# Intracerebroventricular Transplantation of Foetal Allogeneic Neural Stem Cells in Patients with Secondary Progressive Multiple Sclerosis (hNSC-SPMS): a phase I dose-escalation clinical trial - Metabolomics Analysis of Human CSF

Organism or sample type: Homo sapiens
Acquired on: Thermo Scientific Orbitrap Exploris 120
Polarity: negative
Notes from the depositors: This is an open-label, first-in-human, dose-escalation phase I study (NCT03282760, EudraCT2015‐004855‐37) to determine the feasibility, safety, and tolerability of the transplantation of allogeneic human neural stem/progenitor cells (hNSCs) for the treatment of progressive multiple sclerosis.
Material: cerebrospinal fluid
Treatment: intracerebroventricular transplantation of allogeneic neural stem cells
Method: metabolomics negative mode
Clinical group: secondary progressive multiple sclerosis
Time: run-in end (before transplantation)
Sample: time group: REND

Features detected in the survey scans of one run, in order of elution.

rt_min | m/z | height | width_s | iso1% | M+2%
2.36 | 372.0649 | 3.8e5 | 1 | - | -
2.36 | 282.9951 | 2.6e5 | 1 | - | -
2.36 | 361.2781 | 7.3e4 | 2 | - | -
2.36 | 126.9050 | 4.8e5 | 7 | - | -
2.36 | 440.0688 | 1.4e5 | 2 | - | -
2.36 | 201.9575 | 1.3e5 | 3 | - | -
2.36 | 441.2631 | 1.2e5 | 4 | - | -
2.36 | 667.1414 | 7.5e4 | 3 | - | -
2.36 | 343.1774 | 6.8e4 | 4 | - | -
2.37 | 366.2685 | 5.9e5 | 5 | - | -
2.37 | 389.0402 | 4.8e5 | 2 | 26 | -
2.37 | 515.4501 | 4.8e5 | 2 | - | -
2.37 | 515.0670 | 4.4e5 | 1 | - | -
2.37 | 327.0942 | 1.8e5 | 1 | - | -
2.37 | 441.0658 | 1.6e5 | 2 | - | -
2.37 | 115.0401 | 1.3e5 | 6 | - | -
2.37 | 653.0880 | 1.1e5 | 3 | - | -
2.37 | 391.1256 | 1.0e5 | 2 | - | -
2.37 | 789.1449 | 2.9e5 | 2 | 78 | 46
2.37 | 309.1743 | 9.5e4 | 4 | - | -
2.37 | 934.1293 | 9.4e4 | 3 | - | -
2.37 | 956.1513 | 9.3e4 | 4 | 80 | -
2.37 | 525.0414 | 8.8e4 | 3 | - | -
2.37 | 135.0425 | 7.6e4 | 5 | - | -
2.37 | 523.0621 | 1.5e6 | 1 | 37 | 24
2.37 | 559.0388 | 4.0e5 | 1 | 37 | -
2.37 | 307.1945 | 2.7e5 | 4 | - | -
2.37 | 297.2436 | 2.4e5 | 3 | - | -
2.37 | 803.1605 | 1.9e5 | 2 | 55 | 49
2.37 | 248.5817 | 1.3e5 | 4 | - | -
2.37 | 876.5062 | 6.9e4 | 1 | - | -
2.38 | 509.3619 | 1.2e6 | 5 | - | -
2.38 | 311.1687 | 1.1e6 | 11 | - | -
2.38 | 645.1303 | 6.8e5 | 3 | 53 | -
2.38 | 300.0258 | 6.3e5 | 3 | - | -
2.38 | 599.0603 | 6.3e5 | 1 | - | -
2.38 | 511.3586 | 5.6e5 | 5 | - | -
2.38 | 806.1347 | 5.5e5 | 2 | 63 | 51
2.38 | 635.0371 | 5.1e5 | 1 | - | -
2.38 | 247.1703 | 4.3e5 | 1 | - | -
